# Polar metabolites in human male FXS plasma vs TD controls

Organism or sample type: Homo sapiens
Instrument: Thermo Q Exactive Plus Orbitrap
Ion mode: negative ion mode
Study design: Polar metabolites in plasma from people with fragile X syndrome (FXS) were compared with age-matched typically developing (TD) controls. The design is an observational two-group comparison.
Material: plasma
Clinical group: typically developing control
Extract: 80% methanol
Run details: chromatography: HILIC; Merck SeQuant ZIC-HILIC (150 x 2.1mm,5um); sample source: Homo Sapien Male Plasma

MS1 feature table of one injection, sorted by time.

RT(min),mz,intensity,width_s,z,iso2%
12.92,272.884,1.2e5,43,-,-
12.94,136.935,7.2e4,94,-,-
12.97,94.992,4.6e5,6,-,-
12.97,94.976,1.7e5,7,-,-
12.97,156.951,9.6e4,139,-,-
12.97,95.009,7.7e4,243,-,-
12.99,178.058,9.6e4,17,-,-
12.99,117.928,8.3e4,48,-,-
13.01,369.198,1.9e5,14,-,-
13.01,94.976,1.8e5,13,-,-
13.04,133.051,5.4e5,12,-,-
13.04,195.086,2.2e5,23,-,-
13.04,188.057,1.6e5,6,-,-
13.04,156.077,1.4e5,20,-,-
13.04,89.013,1.2e5,19,-,-
13.04,200.057,1.1e5,19,-,-
13.04,146.054,1.1e5,19,-,-
13.04,169.051,1.1e5,19,-,-
13.04,205.073,1.1e5,19,-,-
13.04,156.056,1.0e5,20,-,-
13.04,135.019,1.0e5,7,-,-
13.04,165.077,9.7e4,19,-,-
13.04,110.043,9.5e4,19,-,-
13.04,142.040,9.5e4,17,-,-
13.04,135.067,9.1e4,9,-,-
13.04,204.089,9.0e4,20,-,-
13.04,217.073,8.6e4,9,-,-
13.04,158.035,8.5e4,20,-,-
13.04,162.030,8.5e4,20,-,-
13.04,211.073,8.4e4,19,-,-
13.04,191.093,7.9e4,20,-,-
13.04,185.046,7.9e4,14,-,-
13.04,218.068,7.9e4,7,-,-
13.04,172.051,7.6e4,9,-,-
13.04,190.062,7.5e4,10,-,-
13.04,213.078,7.0e4,20,-,-
13.06,94.992,4.8e5,6,-,-
13.06,179.124,1.3e5,22,-,-
13.16,172.951,1.0e5,7,-,-
13.16,234.929,8.2e4,81,-,-
